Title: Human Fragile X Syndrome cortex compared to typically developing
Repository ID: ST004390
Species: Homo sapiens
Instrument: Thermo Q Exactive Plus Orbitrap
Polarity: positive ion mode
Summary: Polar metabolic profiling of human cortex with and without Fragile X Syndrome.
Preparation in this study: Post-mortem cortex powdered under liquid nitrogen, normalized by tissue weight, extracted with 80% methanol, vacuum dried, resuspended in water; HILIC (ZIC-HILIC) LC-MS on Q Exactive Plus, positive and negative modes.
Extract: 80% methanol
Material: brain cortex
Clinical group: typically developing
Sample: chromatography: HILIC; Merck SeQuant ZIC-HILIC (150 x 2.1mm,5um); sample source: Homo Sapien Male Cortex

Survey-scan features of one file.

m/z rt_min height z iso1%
384.149 7.59 5.7e4 - -
118.083 7.59 5.6e4 - -
220.064 7.61 4.8e5 - -
277.089 7.61 3.5e5 - -
276.051 7.61 3.1e5 - -
147.076 7.61 3.0e5 - -
126.066 7.61 2.5e5 - -
406.131 7.61 2.3e5 - -
201.016 7.61 1.1e5 - -
76.022 7.61 1.0e5 - -
100.022 7.61 8.4e4 - -
212.106 7.61 7.8e4 - -
747.718 7.61 7.6e4 - -
215.223 7.61 6.8e4 - -
205.077 7.61 6.7e4 - -
236.073 7.61 6.1e4 - -
193.095 7.61 6.0e4 - -
422.105 7.61 5.9e4 - -
218.973 7.61 5.8e4 - -
105.001 7.61 5.8e4 - -
143.118 7.61 4.3e4 - -
215.154 7.64 5.0e5 - -
304.096 7.64 3.8e5 1 15
351.158 7.64 3.3e5 - -
248.113 7.64 2.9e5 - -
185.053 7.64 1.8e5 - -
230.186 7.64 1.8e5 - -
187.071 7.64 1.7e5 - -
309.042 7.64 1.4e5 - -
236.113 7.64 1.3e5 - -
212.064 7.64 1.3e5 - -
160.043 7.64 1.3e5 - -
229.118 7.64 1.2e5 - -
156.042 7.64 1.0e5 - -
212.087 7.64 9.7e4 - -
283.101 7.64 9.0e4 - -
243.186 7.64 8.4e4 - -
255.095 7.64 8.0e4 - -
125.107 7.64 7.0e4 - -
387.019 7.64 5.0e4 - -
159.157 7.64 4.5e4 - -
275.135 7.66 3.1e5 - -
249.037 7.66 1.9e5 - -
221.042 7.66 1.7e5 - -
246.082 7.66 8.8e4 - -
192.087 7.69 3.0e5 - -
204.098 7.69 2.7e5 - -
186.087 7.69 1.5e5 - -
815.691 7.69 9.9e4 - -
395.132 7.69 8.7e4 - -
488.235 7.69 8.7e4 - -
213.084 7.69 8.6e4 - -
219.098 7.69 6.2e4 - -
172.097 7.69 5.3e4 - -
230.113 7.71 4.6e5 - -
163.071 7.71 3.5e5 - -
165.076 7.71 2.3e5 - -
205.059 7.71 8.8e4 - -
150.113 7.71 8.5e4 - -
314.084 7.73 2.8e5 - -
362.101 7.73 2.7e5 - -
83.050 7.73 1.7e5 - -
284.197 7.73 1.4e5 - -
337.160 7.73 1.4e5 - -
256.139 7.73 1.3e5 - -
332.117 7.73 1.0e5 - -
190.082 7.73 9.3e4 - -
124.041 7.73 6.3e4 - -
233.113 7.76 4.1e5 - -
112.112 7.76 2.8e5 - -
85.029 7.76 1.9e5 - -
214.071 7.76 1.6e5 - -
287.060 7.76 1.4e5 - -
303.119 7.76 9.2e4 - -
205.086 7.76 8.1e4 - -
304.161 7.76 7.7e4 - -
114.055 7.76 7.4e4 - -
215.102 7.76 7.1e4 - -
87.100 7.76 6.2e4 - -
263.074 7.78 4.9e5 - -
174.076 7.78 4.1e5 - -
157.049 7.78 1.9e5 - -
146.081 7.78 1.8e5 - -
128.071 7.78 1.7e5 - -
304.086 7.78 1.4e5 - -
241.031 7.78 8.9e4 - -
212.084 7.78 8.8e4 - -
210.097 7.81 5.5e5 - -
129.055 7.81 5.1e5 - -
337.079 7.81 3.6e5 1 31
228.108 7.81 3.5e5 - -
147.065 7.81 2.7e5 - -
261.118 7.81 2.3e5 - -
111.044 7.81 2.1e5 - -
448.174 7.81 2.0e5 - -
132.065 7.81 1.8e5 - -
97.029 7.81 1.7e5 - -
183.186 7.81 1.6e5 - -
175.060 7.81 1.3e5 - -
140.131 7.81 1.2e5 - -
338.182 7.81 1.0e5 - -
128.107 7.81 9.9e4 - -
216.098 7.81 8.1e4 - -
219.134 7.83 6.4e5 - -
355.170 7.83 2.4e5 - -
256.095 7.83 2.3e5 - -
87.092 7.83 1.9e5 - -
320.052 7.83 1.4e5 - -
308.091 7.83 1.2e5 - -
110.594 7.83 1.1e5 - -
290.134 7.85 3.5e5 - -
258.128 7.88 5.2e5 - -
129.139 7.88 5.2e5 - -
255.145 7.88 4.8e5 - -
251.123 7.88 3.7e5 - -
275.160 7.88 3.3e5 - -
111.069 7.88 2.6e5 - -
223.081 7.88 1.3e5 - -
106.087 7.90 5.9e5 - -
111.055 7.90 3.4e5 - -
317.193 7.90 2.5e5 - -
354.077 7.90 1.7e5 - -
81.045 7.90 1.6e5 - -
156.070 7.93 4.3e5 - -
269.094 7.93 2.5e5 - -
385.153 7.93 1.8e5 - -
157.074 7.95 6.6e5 - -
259.107 7.95 5.8e5 - -
125.000 7.95 4.1e5 - -
361.087 7.95 3.7e5 - -
537.194 7.97 4.3e5 - -
281.095 7.97 2.8e5 - -
262.102 7.97 2.1e5 - -
206.048 8.00 5.6e5 - -
75.064 8.00 2.0e5 - -
210.054 8.04 2.4e5 - -
525.284 8.14 5.8e5 - -
87.079 8.14 4.4e5 - -
72.056 8.21 5.1e5 - -
285.128 8.21 4.6e5 - -
249.155 8.26 5.0e5 - -
264.143 8.28 3.3e5 - -
664.114 8.28 3.3e5 - -
361.165 8.31 6.5e5 - -
132.098 8.31 4.0e5 - -
315.115 8.31 3.4e5 - -
170.032 8.33 4.2e5 - -
119.090 8.33 3.7e5 - -
666.131 8.33 3.0e5 - -
149.080 8.35 6.6e5 - -
151.048 8.35 6.0e5 - -
152.032 8.35 3.1e5 - -
186.106 8.38 6.4e5 - -
210.072 8.38 2.1e5 - -
272.171 8.40 3.4e5 - -
367.149 8.40 3.2e5 - -
225.054 8.40 1.8e5 - -
171.076 8.42 4.7e5 - -
110.027 8.42 3.1e5 - -
169.986 8.42 2.1e5 - -
129.102 8.42 1.6e5 - -
112.040 8.42 1.6e5 - -
522.120 8.42 1.5e5 - -
244.165 8.45 4.0e5 - -
112.112 8.45 3.0e5 - -
155.043 8.45 1.5e5 - -
182.165 8.45 1.5e5 - -
129.139 8.47 4.5e5 - -
147.084 8.47 3.8e5 - -
220.081 8.47 3.6e5 - -
278.124 8.47 3.6e5 - -
201.123 8.47 2.8e5 - -
147.067 8.47 2.4e5 - -
398.032 8.47 1.6e5 - -
129.055 8.47 1.5e5 - -
108.012 8.50 4.8e5 - -
130.035 8.50 3.0e5 - -
251.036 8.50 2.9e5 - -
147.058 8.50 2.8e5 - -
773.075 8.50 2.6e5 - -
130.039 8.50 2.6e5 - -
147.063 8.50 2.2e5 - -
147.092 8.50 2.1e5 - -
130.063 8.50 2.0e5 - -
190.118 8.50 2.0e5 - -
84.048 8.50 2.0e5 - -
84.081 8.50 1.9e5 - -
189.018 8.50 1.7e5 - -
127.021 8.50 1.6e5 - -
523.047 8.50 1.5e5 - -
194.118 8.52 3.5e5 - -
229.129 8.52 3.2e5 - -
163.053 8.52 2.1e5 - -
119.086 8.54 5.3e5 - -
148.004 8.54 3.2e5 - -
235.129 8.54 2.2e5 - -
210.196 8.54 2.0e5 - -
331.197 8.54 1.0e5 - -
184.181 8.57 2.5e5 - -
212.053 8.61 2.1e5 - -
